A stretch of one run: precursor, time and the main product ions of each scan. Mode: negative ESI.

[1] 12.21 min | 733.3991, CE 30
          m/z    norm. int.
---------------------------
     629.3544           999
     599.3381           629
     659.3622           622
     569.3344           337
     397.2838           316
     611.3408           309
     641.3556           296
     703.3989           280
     125.0347           137
     554.3235           133
     733.4005           131
     581.3315           110
     257.0894           109
     283.2400           107

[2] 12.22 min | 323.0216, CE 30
          m/z    norm. int.
---------------------------
     305.2118           999
     154.9466           595
      96.9582           458
     158.8050           447
     252.1551           442
     286.0498           417
     213.8412           411

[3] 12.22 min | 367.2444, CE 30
          m/z    norm. int.
---------------------------
      61.9867           999
     116.9273           362
      60.9297           232

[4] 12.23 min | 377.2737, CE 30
          m/z    norm. int.
---------------------------
     116.9269           999
      61.9868           623
     136.0725           567
      87.9274           552
      74.0226           477
      53.9097           416

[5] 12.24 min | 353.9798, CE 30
          m/z    norm. int.
---------------------------
     353.9803           999
      87.9990           159
     137.9959            57
      88.0385            19
     308.9058            19
      96.9582            18
     250.0080            13
      82.0320            13
     229.1858            13
      61.9866            13
      56.9481            11

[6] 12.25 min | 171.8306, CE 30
          m/z    norm. int.
---------------------------
     134.8642           999
     136.8616           941
     171.8307           492
     130.0862           337
     154.9463           309
     127.0756           150
     115.9192           122
      74.0229           112
     103.0385            45
     144.0440            38
      99.9239            35
     111.0801            32
      93.0325            27
     148.9155            26

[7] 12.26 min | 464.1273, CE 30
          m/z    norm. int.
---------------------------
      61.9869           999

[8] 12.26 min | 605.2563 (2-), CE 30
          m/z    norm. int.
---------------------------
    1165.5129           999
    1166.5170           578
    1167.5114           138
     494.2176            64
      92.6714            56
     129.5078            43
     129.6192            22
    1165.7819            21

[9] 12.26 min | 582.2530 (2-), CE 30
          m/z    norm. int.
---------------------------
     494.2183           999
     989.4447           402
     113.0230           385
     494.7206           366
     990.4494           222
      85.0280           218
     827.3915           205
     101.0231           151
     765.3915           151
      92.6728           151
     593.2288           145
     828.3940           125
     927.4406           108
     495.2214            94

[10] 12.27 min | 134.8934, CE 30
          m/z    norm. int.
---------------------------
     134.8934           999
      92.0240            43
      99.9244            15

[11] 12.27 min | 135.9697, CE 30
          m/z    norm. int.
---------------------------
     135.9698           999
      93.0331           372
      92.0240           291
     109.0030           238
      99.9243           138
      93.0446            85
      80.9634            68
      65.9968            49
      92.0489            49
     105.9589            19
     100.9246            18
      65.0128            14
     108.0442            12

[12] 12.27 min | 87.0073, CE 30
          m/z    norm. int.
---------------------------
      87.0074           999
      59.0122            60
      65.0041            30
      63.0501            24

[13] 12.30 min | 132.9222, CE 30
          m/z    norm. int.
---------------------------
     115.9194           999
     132.9211           122
     107.0350            71
     116.9194            71
     115.0026            63
      71.0121            49
      90.0082            39
      72.9913            35

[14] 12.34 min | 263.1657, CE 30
          m/z    norm. int.
---------------------------
     263.1658           999
     219.1754           124
     201.1277            14
     253.0302            12
      86.1029            10

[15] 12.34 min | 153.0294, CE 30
          m/z    norm. int.
---------------------------
     120.8956           999
     126.0184           714
     109.0283           703
     123.0435           237
     153.0293           235
     108.0437           220
     124.0389           182
      98.0232           130
      82.0280            78
     121.8954            63
      96.0071            62
     121.0893            45
     125.0452            42
     110.0325            37

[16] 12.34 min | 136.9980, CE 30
          m/z    norm. int.
---------------------------
      93.0331           999
     109.0030           870
      93.0441           230
      99.9243           140
      94.0284           104
      65.9968            87

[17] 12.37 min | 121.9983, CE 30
          m/z    norm. int.
---------------------------
      94.0284           999
      95.0125           284
      65.9970           193
     121.9989           136
      61.9866           101
      94.9790            73
      66.0334            66
      95.0235            41

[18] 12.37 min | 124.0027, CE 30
          m/z    norm. int.
---------------------------
      94.0284           999
      96.0439           205
      66.0333           120
      95.0123           116
     124.0029            89
      80.0490            73
      82.0282            72
      81.0330            67
      68.9963            34
      78.0333            30
     122.0234            24

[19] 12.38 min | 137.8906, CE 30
          m/z    norm. int.
---------------------------
     137.8906           999
      93.0332           396
     109.0031           335
      93.0443            87
      94.0285            81
      99.9243            80
      94.0364            73
      65.9968            51
      95.0235            42
     111.0182            24

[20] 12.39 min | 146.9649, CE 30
          m/z    norm. int.
---------------------------
      61.9868           999
      59.0123           106
     120.0654            85
      57.9743            53
     129.0179            33
      75.0069            32
     118.0281            31
      71.0120            29
      55.0172            29
     116.9191            29
      70.0281            27
     146.9644            26
      57.0328            23
     117.9173            22

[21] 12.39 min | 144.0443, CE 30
          m/z    norm. int.
---------------------------
     115.9194           999
     144.0444           694
      99.9244           367
     101.9227           342
     100.9244           186
     100.0754            66
     100.9320            66
      83.0485            50
     101.0594            48
     102.0544            41
      74.0229            38
      71.0121            32
     116.9271            31
     100.0386            31

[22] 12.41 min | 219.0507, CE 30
          m/z    norm. int.
---------------------------
      88.0389           999
     172.9574           714
     146.0809           606
     154.9455           297
     115.9189           266
     112.9845           205
     175.1120           192
     176.0708           168
     201.8474           166
     116.9269           158
     186.9700           158
     142.9378           136
      54.0677           130
      65.0074           119

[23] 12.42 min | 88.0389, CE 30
          m/z    norm. int.
---------------------------
      88.0389           999
      59.0122            57
      71.0124            49

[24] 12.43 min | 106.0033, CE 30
          m/z    norm. int.
---------------------------
      72.9911           999
      75.0068           827
      59.0122           329
      65.0126           156

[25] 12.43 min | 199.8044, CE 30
          m/z    norm. int.
---------------------------
     199.8046           999
     162.8383           562
     164.8351           448
     183.0021           398
     116.9274           309
     156.1018           275
     114.9323            91
      72.0074            72
     127.0118            70
     136.8614            46
      99.9240            42
     116.0490            37
      75.0207            31
      53.9877            30

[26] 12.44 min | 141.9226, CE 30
          m/z    norm. int.
---------------------------
      99.9244           999
     109.9326           131
     141.9227           123
     100.9245            72

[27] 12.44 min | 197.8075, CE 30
          m/z    norm. int.
---------------------------
     197.8076           999
     162.8382           940
     181.0056           561
     160.8414           289
      72.0076           235
     151.0605           154
     125.0147           130
     162.0555            49
     134.8637            44
     178.8918            40
     137.0152            39
     130.9908            33
     182.0221            32
     152.0624            23

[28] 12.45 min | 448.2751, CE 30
          m/z    norm. int.
---------------------------
     448.2751           999
     269.0347           514
     270.0353           309
     124.0061           264
     271.0325           115
     166.0174            91
      61.9865            11
     152.9942            11

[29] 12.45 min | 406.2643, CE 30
          m/z    norm. int.
---------------------------
     406.2642           999
     226.9865            74
     227.9861            60
     325.2204            42
     270.0363            37
     269.0339            28
     274.8825            24
     228.9840            14
      61.9864            10
     271.0327             9
     334.9673             9
     130.8909             7
      94.9791             6
     171.2018             5

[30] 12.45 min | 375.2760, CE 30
          m/z    norm. int.
---------------------------
     367.7104           999
     160.9412           915
     199.0433           911
     120.1489           879
     203.1940           852
     223.7653           828
     208.8335           795
      50.9571           647

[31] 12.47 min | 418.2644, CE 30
          m/z    norm. int.
---------------------------
     418.2645           999
      61.9865            10
     219.2354             7
     263.3176             6
     116.9278             6
      90.1151             6
      80.0481             6
     203.1886             6

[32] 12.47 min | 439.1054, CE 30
          m/z    norm. int.
---------------------------
      61.9868           999
     269.0352           542
     270.0335           168
     351.0726           150
     205.2345           118
     397.1529           117
     118.9171           116
     135.1524           115

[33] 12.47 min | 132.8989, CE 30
          m/z    norm. int.
---------------------------
     132.8990           999
     115.9194           638
     116.9196            46
     115.0024            45
     107.0347            39
      90.0083            38
      71.0121            28
      99.9242            21
      97.9298            18
      72.9915            16

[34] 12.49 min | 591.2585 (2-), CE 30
          m/z    norm. int.
---------------------------
     305.2494           999
     113.0230           378
     582.2527           349
     306.2529           349
     783.4021           282
     963.4659           257
     582.7545           241
      85.0281           180
     530.3253           155
     472.2213           123
     101.0229           122
     945.4468           121
     494.2188           121
     531.3349           114

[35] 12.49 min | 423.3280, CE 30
          m/z    norm. int.
---------------------------
     423.3280           999
     205.1593           244
      61.9869           101
     206.1631            15
      96.9588            12
     350.9818             7
      94.9789             7

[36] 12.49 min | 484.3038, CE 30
          m/z    norm. int.
---------------------------
      61.9868           999
     421.3082           627
      82.9526           153
     422.3120            58
     377.3171            41

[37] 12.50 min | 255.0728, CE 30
          m/z    norm. int.
---------------------------
     219.8453           999
     237.1502           126
     209.0643            86
     118.8409            69
     104.0501            67
      59.9940            60

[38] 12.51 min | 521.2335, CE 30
          m/z    norm. int.
---------------------------
     115.9194           999
     116.9270           237
      82.9525           190
     436.2846           136
     473.2115           125
     280.2288           110
      99.9241            60
     375.2995            51
     116.9196            45
     324.2195            44
     388.9687            37
     322.6827            36
     217.0574            31
     100.9319            31

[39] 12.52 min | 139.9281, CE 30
          m/z    norm. int.
---------------------------
      97.9300           999
      99.9244           127
      98.0235           125
     139.9281           102
      96.0442            87
     107.9380            78
     111.0073            74
      68.0123            57
      96.0076            54
     112.0391            27

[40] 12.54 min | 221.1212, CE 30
          m/z    norm. int.
---------------------------
      71.0485           999
     134.0360           945
     206.0223           670
     121.0283           589
     117.0799           507
     103.8774           414
     169.9592           409
      50.9781           406
     213.2121           388
      51.9326           317

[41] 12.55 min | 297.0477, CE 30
          m/z    norm. int.
---------------------------
     297.0479           999
     149.0086           354
     281.0161           315
     264.9855           180
     282.9966            55
     282.0149            20
      89.9889            14
      97.8561            14
     171.9970            14
      92.9995            13
     125.9584            13
      88.0386            12

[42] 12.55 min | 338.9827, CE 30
          m/z    norm. int.
---------------------------
      65.9970           999
     338.9828           394
     163.1117            48

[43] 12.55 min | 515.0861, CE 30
          m/z    norm. int.
---------------------------
     347.0118           999
     461.0978           162
     348.0130           123
     112.9843            92
     462.1003            39
      61.9866            20

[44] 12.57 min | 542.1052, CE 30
          m/z    norm. int.
---------------------------
      61.9868           999
     256.2371           132
     255.2336            82
     152.9944            51
     276.8790            20

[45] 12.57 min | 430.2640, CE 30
          m/z    norm. int.
---------------------------
     430.2643           999
     178.9093            53
     177.9014            22
     116.9271            21
     152.9944            21
     124.0060            19
     194.9052            16
     357.8530            15
     360.3461            12
     118.1267            12
     132.0025            11
      54.9280            10

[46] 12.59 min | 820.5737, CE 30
          m/z    norm. int.
---------------------------
     297.2442           999
     255.2335           433
     298.2467            67
     281.2504            55
     168.0420            47
     480.3102            44
     256.2376            40

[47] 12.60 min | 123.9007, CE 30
          m/z    norm. int.
---------------------------
     123.9008           999
      94.0284           962
      96.0441           210
      95.0125           140
      66.0333           134
      68.9965            74
      80.0490            61
     122.0235            29
      82.0280            26
      98.0053            24
      94.9792            22
      52.0176            21
      78.0331            20

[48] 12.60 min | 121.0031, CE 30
          m/z    norm. int.
---------------------------
      94.0284           999
      65.9970           937
      61.9869           507
     121.0037           402
      66.0332            64
      93.0332            53
      70.0283            51

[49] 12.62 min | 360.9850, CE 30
          m/z    norm. int.
---------------------------
     360.9851           999
     287.9885           659
     325.2219           149
     227.9871           133
     228.9846           113
     270.0360           106
     226.9875            95
     249.9899            89
     271.0329            55
     137.9960            43
      95.0034            38
     194.9107            35
     171.7890            30
     134.0596            28

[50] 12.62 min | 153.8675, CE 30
          m/z    norm. int.
---------------------------
     153.8677           999
     126.0182           257
     120.8957           234
     109.0279           217
     123.0438           177
     124.0388           108
      82.0280            80
     109.0394            75
     121.8957            41
     110.0598            36
      87.9989            34
     125.0349            30
      96.0078            29
     112.0391            28

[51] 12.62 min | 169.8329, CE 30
          m/z    norm. int.
---------------------------
     134.8641           999
     169.8333           378
     132.8666           320
     134.8931            85
     126.0006            41
      84.9495            40
      98.0232            34
     128.0342            32
     103.0384            31
     143.0086            31
      61.9865            28
     142.0031            25
     127.0750            25
      65.9968            24

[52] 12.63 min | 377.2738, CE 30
          m/z    norm. int.
---------------------------
     244.9279           999
     355.4127           941
      94.9792           905
      70.0578           727

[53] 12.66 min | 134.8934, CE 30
          m/z    norm. int.
---------------------------
     134.8934           999
      92.0240            32
      99.9245            18

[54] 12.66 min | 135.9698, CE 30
          m/z    norm. int.
---------------------------
     135.9698           999
      93.0331           545
     109.0030           449
      92.0239           322
      99.9244           162
      93.0444           124
      92.0491           105
      65.9968            60
     108.0443            59
      80.9635            35
     105.9591            24
     108.0547            19
     100.9245            19

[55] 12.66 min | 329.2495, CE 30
          m/z    norm. int.
---------------------------
     250.2175           999
      59.0121           929
     285.2609           318
     314.0442           311
     251.2244           265
      76.8979           187
     159.0035           174

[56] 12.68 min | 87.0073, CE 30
          m/z    norm. int.
---------------------------
      87.0073           999
      59.0121            37
      56.9770            27
      51.0100            27

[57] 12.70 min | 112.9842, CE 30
          m/z    norm. int.
---------------------------
      68.9942           999
      85.0029           115
      85.0280            91
     112.9846            68
      69.0331            50
      57.0327            27
      97.9296            22

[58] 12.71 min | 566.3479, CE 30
          m/z    norm. int.
---------------------------
     281.2493           999
     282.2520            85
     152.9950            67
     242.0799            31
     506.3295            30
      84.9493            29

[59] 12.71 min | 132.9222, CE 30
          m/z    norm. int.
---------------------------
     115.9194           999
     132.9214           117
     116.9195            85
     107.0348            65
      90.0083            60
     115.0023            57
      71.0122            32
      99.9241            26
      72.9913            25

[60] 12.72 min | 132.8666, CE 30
          m/z    norm. int.
---------------------------
     115.9194           999
     132.8666           294
     115.0024            64
     116.9195            58
      90.0084            46
     107.0353            43
      71.0124            42
      72.9915            24
      99.9243            23

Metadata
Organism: Mus musculus
Acquired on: Thermo Q Exactive Orbitrap
Method: negative mode
Treatment: sham surgery
Time: day 21 after surgery
Strain: C57BL/6
Material: kidney
Data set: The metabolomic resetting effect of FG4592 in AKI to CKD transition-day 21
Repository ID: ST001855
